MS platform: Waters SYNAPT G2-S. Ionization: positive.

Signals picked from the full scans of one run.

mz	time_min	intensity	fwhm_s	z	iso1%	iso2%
354.284	20.48	5.5e2	53	-	-	-
522.590	20.48	5.1e2	52	-	-	-
477.302	20.48	4.5e2	40	-	-	-
665.414	20.48	4.2e2	52	-	-	-
357.239	20.48	3.2e2	28	-	-	-
329.192	20.48	3.0e2	52	-	-	-
696.432	20.54	5.6e2	37	-	-	-
761.390	20.54	4.3e2	40	-	-	-
522.603	20.54	3.9e2	48	-	-	-
809.736	20.54	2.7e2	24	-	-	-
220.171	20.54	2.5e2	40	-	-	-
561.370	20.54	2.2e2	28	-	-	-
362.369	20.62	6.7e2	53	-	-	-
849.764	20.62	5.6e2	48	-	-	-
318.279	20.62	4.3e2	85	-	-	-
283.262	20.62	3.2e2	40	-	-	-
688.522	20.62	3.0e2	50	-	-	-
605.405	20.62	2.8e2	32	-	-	-
541.259	20.67	7.1e2	138	-	-	-
155.087	20.67	6.0e2	68	-	-	-
210.156	20.67	4.3e2	73	-	-	-
176.129	20.67	2.9e2	37	-	-	-
117.114	20.75	4.0e2	93	-	-	-
268.261	20.81	6.5e2	57	-	-	-
215.126	20.81	4.7e2	73	-	-	-
523.472	20.81	2.8e2	52	-	-	-
210.187	20.89	5.5e2	61	-	-	-
376.357	20.89	4.9e2	53	-	-	-
611.356	20.89	3.7e2	37	-	-	-
357.073	20.89	3.1e2	37	-	-	-
831.683	20.89	3.1e2	28	-	-	-
233.162	20.89	2.9e2	32	-	-	-
781.137	20.95	7.5e2	28	-	-	-
224.060	20.95	3.3e2	28	-	-	-
170.165	20.95	3.1e2	68	-	-	-
792.680	20.95	3.1e2	40	-	-	-
782.726	20.95	3.1e2	53	-	-	-
181.158	20.95	2.8e2	23	-	-	-
389.394	20.95	2.2e2	45	-	-	-
241.272	21.01	6.8e2	145	-	-	-
328.207	21.01	4.8e2	40	-	-	-
226.143	21.01	3.4e2	37	-	-	-
170.117	21.01	2.6e2	37	-	-	-
343.295	21.09	4.6e2	133	-	-	-
313.320	21.09	4.2e2	161	-	-	-
516.539	21.09	4.1e2	57	-	-	-
570.595	21.09	4.1e2	57	-	-	-
162.092	21.09	4.0e2	48	-	-	-
299.160	21.09	3.9e2	125	-	-	-
820.737	21.09	3.4e2	77	-	-	-
430.244	21.09	3.2e2	40	-	-	-
789.633	21.09	2.8e2	52	-	-	-
782.712	21.09	2.6e2	32	-	-	-
410.182	21.09	2.6e2	52	-	-	-
489.053	21.14	4.8e2	178	-	-	-
323.129	21.14	4.6e2	37	-	-	-
250.192	21.14	4.5e2	41	-	-	-
101.060	21.14	3.3e2	77	-	-	-
836.765	21.14	3.3e2	24	1	84	-
155.119	21.14	3.3e2	37	-	-	-
235.180	21.14	3.3e2	37	-	-	-
151.123	21.14	2.6e2	28	-	-	-
836.250	21.22	1.3e3	37	-	-	-
479.276	21.22	3.7e2	37	-	-	-
838.244	21.22	3.0e2	33	-	-	-
224.176	21.22	2.8e2	40	-	-	-
429.235	21.28	6.6e2	32	-	-	-
417.038	21.28	5.8e2	32	-	-	-
322.212	21.28	4.4e2	68	-	-	-
401.264	21.28	4.3e2	134	-	-	-
783.154	21.28	4.3e2	97	-	-	-
373.219	21.28	3.4e2	40	-	-	-
224.164	21.28	3.3e2	25	-	-	-
502.373	21.28	3.2e2	28	-	-	-
728.592	21.28	3.2e2	33	-	-	-
290.177	21.28	2.7e2	40	-	-	-
135.080	21.28	2.5e2	33	-	-	-
371.326	21.28	2.3e2	37	-	-	-
505.104	21.28	2.2e2	28	-	-	-
179.117	21.28	2.0e2	33	-	-	-
238.181	21.36	4.8e2	52	-	-	-
788.604	21.36	4.7e2	37	-	-	-
753.237	21.36	4.4e2	142	-	-	-
600.472	21.36	4.3e2	40	-	-	-
540.445	21.36	4.2e2	40	-	-	-
158.191	21.36	3.1e2	20	-	-	-
708.119	21.42	5.4e2	77	1	71	-
310.223	21.42	3.6e2	32	-	-	-
845.696	21.42	2.6e2	35	-	-	-
655.375	21.42	2.4e2	32	-	-	-
722.498	21.48	1.4e3	25	-	-	-
499.153	21.48	5.4e2	206	-	-	-
764.220	21.48	5.1e2	128	-	-	-
711.207	21.48	4.7e2	73	-	-	-
307.202	21.48	4.6e2	50	-	-	-
848.773	21.48	4.1e2	33	-	-	-
567.326	21.48	3.5e2	85	-	-	-
454.214	21.48	2.7e2	37	-	-	-
804.251	21.56	7.3e2	73	-	-	-
824.766	21.56	5.5e2	57	-	-	-
621.394	21.56	5.2e2	52	-	-	-
709.452	21.56	4.6e2	24	-	-	-
319.282	21.56	3.9e2	65	-	-	-
717.362	21.56	3.6e2	137	-	-	-
523.598	21.56	3.5e2	65	-	-	-
436.358	21.56	3.2e2	37	-	-	-
526.427	21.56	3.0e2	40	-	-	-
633.112	21.56	2.9e2	61	-	-	-
278.107	21.56	2.7e2	15	-	-	-
374.340	21.62	5.7e2	33	-	-	-
551.504	21.62	5.5e2	40	-	-	-
227.200	21.62	4.7e2	40	-	-	-
585.286	21.62	4.5e2	133	-	-	-
701.414	21.62	4.4e2	37	-	-	-
151.096	21.62	4.0e2	170	-	-	-
476.304	21.62	4.0e2	21	-	-	-
665.421	21.62	3.8e2	105	-	-	-
838.774	21.62	3.4e2	37	-	-	-
332.212	21.62	3.2e2	41	-	-	-
784.486	21.62	3.1e2	28	-	-	-
358.065	21.62	2.5e2	37	-	-	-
723.516	21.70	6.7e2	32	-	-	-
351.100	21.70	5.9e2	77	-	-	-
556.442	21.70	5.7e2	85	-	-	-
817.665	21.70	5.2e2	73	-	-	-
607.388	21.70	4.8e2	118	-	-	-
323.196	21.70	4.7e2	150	-	-	-
608.382	21.70	3.8e2	121	-	-	-
473.323	21.70	3.7e2	53	-	-	-
496.417	21.70	3.6e2	93	-	-	-
154.123	21.70	2.4e2	41	-	-	-
727.231	21.75	9.7e2	53	-	-	-
250.188	21.75	4.0e2	45	-	-	-
665.455	21.75	4.0e2	60	-	-	-
237.080	21.75	3.4e2	68	-	-	-
365.136	21.75	3.0e2	40	-	-	-
184.181	21.75	3.0e2	85	-	-	-
253.144	21.75	2.8e2	50	-	-	-
644.485	21.75	2.7e2	21	-	-	-
175.146	21.75	2.6e2	52	-	-	-
170.166	21.75	2.6e2	48	-	-	-
577.368	21.83	6.5e2	121	-	-	-
371.100	21.83	4.2e2	65	-	-	-
379.135	21.83	2.2e2	60	-	-	-
289.145	21.89	6.6e2	32	-	-	-
629.312	21.89	5.6e2	110	-	-	-
342.023	21.89	5.4e2	32	-	-	-
600.468	21.89	4.6e2	35	-	-	-
415.255	21.89	4.1e2	24	-	-	-
283.262	21.89	2.9e2	33	-	-	-
781.159	21.95	1.4e3	33	-	-	-
764.211	21.95	5.1e2	100	-	-	-
222.170	21.95	4.8e2	203	-	-	-
761.381	21.95	2.6e2	40	-	-	-
239.149	22.03	6.5e2	138	-	-	-
783.140	22.03	6.3e2	48	-	-	-
224.127	22.03	4.4e2	121	-	-	-
347.314	22.03	4.2e2	145	-	-	-
727.235	22.03	3.7e2	20	-	-	-
224.164	22.03	3.6e2	40	-	-	-
834.751	22.03	3.4e2	20	-	-	-
838.784	22.03	3.0e2	48	-	-	-
280.100	22.03	2.9e2	20	-	-	-
805.416	22.03	2.9e2	24	-	-	-
477.302	22.03	2.8e2	41	-	-	-
552.636	22.03	2.7e2	48	-	-	-
696.438	22.03	2.5e2	37	-	-	-
274.172	22.09	4.0e2	24	-	-	-
225.195	22.09	3.9e2	65	-	-	-
388.253	22.09	3.8e2	121	-	-	-
214.255	22.17	6.4e2	45	-	-	-
296.294	22.17	5.0e2	32	-	-	-
709.122	22.17	4.6e2	53	-	-	-
690.195	22.17	3.7e2	118	-	-	-
374.339	22.17	3.6e2	20	-	-	-
564.355	22.17	3.5e2	28	-	-	-
635.415	22.17	3.2e2	53	-	-	-
144.927	22.17	2.9e2	77	-	-	-
164.107	22.17	2.8e2	28	-	-	-
164.127	22.17	2.6e2	37	-	-	-
227.182	22.23	6.6e2	113	-	-	-
837.762	22.23	4.7e2	90	-	-	-
809.736	22.23	4.1e2	44	-	-	-
181.134	22.23	4.0e2	195	-	-	-
459.276	22.23	3.0e2	41	-	-	-
672.524	22.23	3.0e2	57	-	-	-
234.083	22.23	2.9e2	17	-	-	-
389.395	22.23	2.9e2	45	-	-	-
699.410	22.23	2.7e2	28	-	-	-
632.115	22.23	2.5e2	40	-	-	-
351.141	22.23	2.4e2	32	-	-	-
782.140	22.31	8.9e2	37	-	-	-
224.057	22.31	3.3e2	40	-	-	-
526.431	22.31	2.8e2	68	-	-	-
689.192	22.36	8.0e2	97	-	-	-
679.439	22.36	4.0e2	40	-	-	-
816.640	22.36	3.7e2	70	-	-	-
591.384	22.36	2.6e2	85	-	-	-
379.192	22.42	4.1e2	88	-	-	-
101.008	22.42	3.2e2	40	-	-	-
400.252	22.42	2.5e2	25	-	-	-
849.768	22.50	4.8e2	142	-	-	-
322.212	22.50	4.4e2	85	-	-	-
527.242	22.50	3.6e2	85	-	-	-
313.323	22.50	2.9e2	32	-	-	-
307.198	22.50	2.3e2	25	-	-	-
795.718	22.50	2.0e2	32	-	-	-
212.164	22.56	4.6e2	65	-	-	-
135.119	22.56	4.0e2	37	-	-	-
570.594	22.56	3.4e2	48	-	-	-
119.089	22.56	2.8e2	33	-	-	-
613.189	22.64	7.8e2	40	-	-	-
282.048	22.64	5.9e2	32	-	-	-
415.250	22.64	5.7e2	45	-	-	-
162.092	22.64	3.9e2	53	-	-	-
123.056	22.64	3.7e2	40	-	-	-
407.332	22.64	3.6e2	37	-	-	-
389.193	22.64	3.5e2	32	-	-	-
614.480	22.64	3.1e2	106	-	-	-
570.456	22.64	2.7e2	25	-	-	-
708.119	22.70	6.7e2	45	-	-	-
824.756	22.70	6.1e2	48	-	-	-
605.401	22.70	4.5e2	28	-	-	-
175.133	22.70	4.2e2	93	-	-	-
402.409	22.70	4.2e2	35	-	-	-
400.984	22.70	4.1e2	88	-	-	-
516.539	22.70	3.6e2	50	-	-	-
287.122	22.70	3.6e2	72	-	-	-
335.125	22.78	5.0e2	105	-	-	-
322.134	22.78	4.0e2	235	-	-	-
311.268	22.78	3.4e2	138	-	-	-
268.977	22.78	3.3e2	77	-	-	-
724.512	22.78	3.3e2	24	-	-	-
810.759	22.78	2.4e2	24	-	-	-
761.386	22.84	5.0e2	32	-	-	-
207.186	22.84	4.4e2	125	-	-	-
371.103	22.84	4.1e2	25	-	-	-
359.239	22.84	3.4e2	53	-	-	-
794.719	22.84	3.3e2	81	-	-	-
603.532	22.84	3.2e2	85	-	-	-
223.063	22.84	3.0e2	45	-	-	-
702.411	22.84	2.8e2	77	-	-	-
325.211	22.84	2.7e2	37	-	-	-
345.167	22.84	2.5e2	57	-	-	-
102.092	22.89	4.6e2	202	-	-	-
240.986	22.89	4.3e2	32	-	-	-
309.189	22.89	3.7e2	73	-	-	-
728.593	22.89	3.7e2	40	-	-	-
629.309	22.89	3.6e2	93	-	-	-
567.325	22.89	3.5e2	24	-	-	-
355.219	22.89	2.4e2	40	-	-	-
246.126	22.97	5.3e2	137	-	-	-
539.161	22.97	4.3e2	130	-	-	-
649.424	22.97	3.5e2	70	-	-	-
401.210	22.97	3.2e2	24	-	-	-
784.142	22.97	3.1e2	45	-	-	-
315.177	23.03	4.1e2	118	-	-	-
409.269	23.03	3.8e2	40	-	-	-
297.215	23.03	3.4e2	98	-	-	-
292.191	23.03	3.3e2	80	-	-	-
147.066	23.03	2.4e2	33	-	-	-
726.214	23.11	6.3e2	45	-	-	-
381.109	23.11	6.2e2	68	-	-	-
520.330	23.11	3.9e2	65	-	-	-
817.659	23.11	3.9e2	40	-	-	-
277.191	23.11	3.5e2	21	-	-	-
782.716	23.11	3.3e2	77	-	-	-
223.180	23.17	8.2e2	33	-	-	-
585.287	23.17	7.2e2	97	-	-	-
320.295	23.17	4.2e2	77	-	-	-
849.774	23.17	4.0e2	37	-	-	-
761.394	23.17	3.8e2	117	-	-	-
430.085	23.17	3.5e2	37	-	-	-
154.123	23.17	2.8e2	60	-	-	-
187.126	23.17	2.6e2	25	-	-	-
253.144	23.25	3.9e2	48	-	-	-
298.347	23.25	3.4e2	57	-	-	-
729.228	23.25	2.8e2	52	-	-	-
132.056	23.25	2.5e2	40	-	-	-
727.236	23.31	5.9e2	48	-	-	-
631.111	23.31	5.6e2	162	-	-	-
831.680	23.31	5.5e2	65	-	-	-
389.192	23.31	3.6e2	85	-	-	-
241.235	23.31	3.5e2	57	-	-	-
551.498	23.31	3.4e2	88	-	-	-
102.969	23.31	2.8e2	105	-	-	-
439.193	23.37	6.6e2	219	-	-	-
349.329	23.37	3.7e2	32	-	-	-
224.165	23.37	3.6e2	40	-	-	-
694.184	23.37	3.0e2	32	-	-	-
381.251	23.37	2.7e2	44	-	-	-
661.464	23.37	1.9e2	20	-	-	-
388.397	23.44	6.7e2	32	-	-	-
365.135	23.44	4.1e2	150	-	-	-
519.137	23.44	3.6e2	40	-	-	-
836.769	23.44	2.9e2	53	-	-	-
785.232	23.44	2.9e2	37	-	-	-
343.014	23.50	4.3e2	120	-	-	-
517.352	23.50	2.6e2	65	-	-	-
262.178	23.50	2.0e2	28	-	-	-
701.413	23.58	6.6e2	57	-	-	-
331.152	23.58	4.3e2	170	-	-	-
118.065	23.58	4.2e2	223	-	-	-
343.296	23.58	3.5e2	28	-	-	-
227.201	23.58	3.2e2	90	-	-	-
786.235	23.58	3.2e2	28	-	-	-
635.407	23.58	3.2e2	48	-	-	-
358.046	23.58	3.0e2	28	-	-	-
443.218	23.58	2.9e2	28	-	-	-
224.129	23.58	2.7e2	48	-	-	-
237.079	23.58	2.6e2	40	-	-	-
335.127	23.64	4.5e2	28	-	-	-
431.087	23.64	3.7e2	191	-	-	-
101.009	23.64	3.6e2	45	-	-	-
226.144	23.64	3.5e2	28	-	-	-
175.132	23.64	3.2e2	32	-	-	-
129.102	23.64	2.8e2	70	-	-	-
623.618	23.64	2.4e2	48	-	-	-
837.223	23.72	7.6e2	97	-	-	-
407.337	23.72	5.1e2	70	-	-	-
822.744	23.72	4.2e2	57	-	-	-
825.773	23.72	4.2e2	28	-	-	-
849.443	23.72	3.8e2	73	-	-	-
207.187	23.72	3.7e2	73	-	-	-
389.250	23.72	3.7e2	68	-	-	-
329.193	23.72	2.5e2	57	-	-	-
803.257	23.78	8.5e2	37	-	-	-
533.348	23.78	6.7e2	28	-	-	-
717.366	23.78	5.5e2	77	-	-	-
206.120	23.78	5.0e2	37	-	-	-
709.115	23.78	2.7e2	20	-	-	-
238.179	23.78	2.7e2	50	-	-	-
835.756	23.78	2.6e2	20	-	-	-
324.326	23.84	4.6e2	24	-	-	-
328.210	23.84	4.5e2	153	-	-	-
489.053	23.84	3.6e2	40	-	-	-
149.045	23.84	3.6e2	60	-	-	-
373.219	23.84	3.5e2	60	-	-	-
324.990	23.84	3.0e2	33	-	-	-
241.271	23.92	6.7e2	146	-	-	-
836.759	23.92	4.9e2	45	1	69	-
297.213	23.92	4.2e2	24	-	-	-
632.111	23.92	3.1e2	40	-	-	-
223.064	23.92	3.1e2	48	-	-	-
124.112	23.92	2.9e2	24	-	-	-
280.190	23.98	4.6e2	170	-	-	-
284.026	23.98	4.2e2	93	-	-	-
351.142	23.98	2.8e2	88	-	-	-
768.700	23.98	2.3e2	21	-	-	-
838.237	24.06	6.8e2	133	-	-	-
239.149	24.06	6.1e2	48	-	-	-
264.196	24.06	3.6e2	41	-	-	-
809.738	24.06	3.5e2	45	-	-	-
376.358	24.06	3.4e2	20	-	-	-
401.211	24.06	3.1e2	41	-	-	-
132.056	24.06	3.0e2	40	-	-	-
355.221	24.06	2.9e2	28	-	-	-
786.601	24.11	5.5e2	57	-	-	-
170.130	24.11	5.4e2	155	-	-	-
357.239	24.11	4.5e2	166	-	-	-
690.196	24.11	3.9e2	61	-	-	-
665.457	24.11	3.5e2	40	-	-	-
519.135	24.11	3.3e2	25	-	-	-
381.252	24.11	3.2e2	37	-	-	-
290.016	24.11	3.1e2	57	-	-	-
170.166	24.11	3.0e2	65	-	-	-
635.410	24.11	2.9e2	37	-	-	-
441.296	24.11	2.7e2	25	-	-	-
409.273	24.19	5.4e2	68	-	-	-
810.743	24.19	4.7e2	48	-	-	-
520.140	24.19	2.8e2	37	-	-	-
763.223	24.25	1.0e3	20	-	-	-
752.242	24.25	5.6e2	40	-	-	-
129.102	24.25	4.8e2	28	-	-	-
175.134	24.25	4.6e2	41	-	-	-
369.428	24.25	3.9e2	77	-	-	-
319.283	24.25	3.6e2	37	-	-	-
603.529	24.25	3.6e2	32	-	-	-
437.206	24.25	3.5e2	73	-	-	-
291.994	24.25	3.0e2	40	-	-	-
633.108	24.25	2.7e2	35	-	-	-
764.217	24.31	6.0e2	110	-	-	-
621.388	24.31	5.3e2	73	-	-	-
370.387	24.31	3.9e2	37	-	-	-
693.451	24.31	2.6e2	25	-	-	-
138.103	24.31	2.5e2	40	-	-	-
305.183	24.31	2.4e2	40	-	-	-
237.194	24.39	9.0e2	37	-	-	-
689.205	24.39	8.2e2	32	-	-	-
309.222	24.39	5.2e2	20	-	-	-
817.662	24.39	2.8e2	33	-	-	-
170.117	24.39	2.5e2	28	-	-	-
841.665	24.45	2.6e2	60	-	-	-
527.245	24.45	2.5e2	45	-	-	-
439.198	24.53	5.9e2	50	-	-	-
435.249	24.53	3.8e2	32	-	-	-
252.171	24.53	3.3e2	32	-	-	-
319.116	24.59	3.4e2	113	-	-	-
717.360	24.72	2.7e2	15	-	-	-
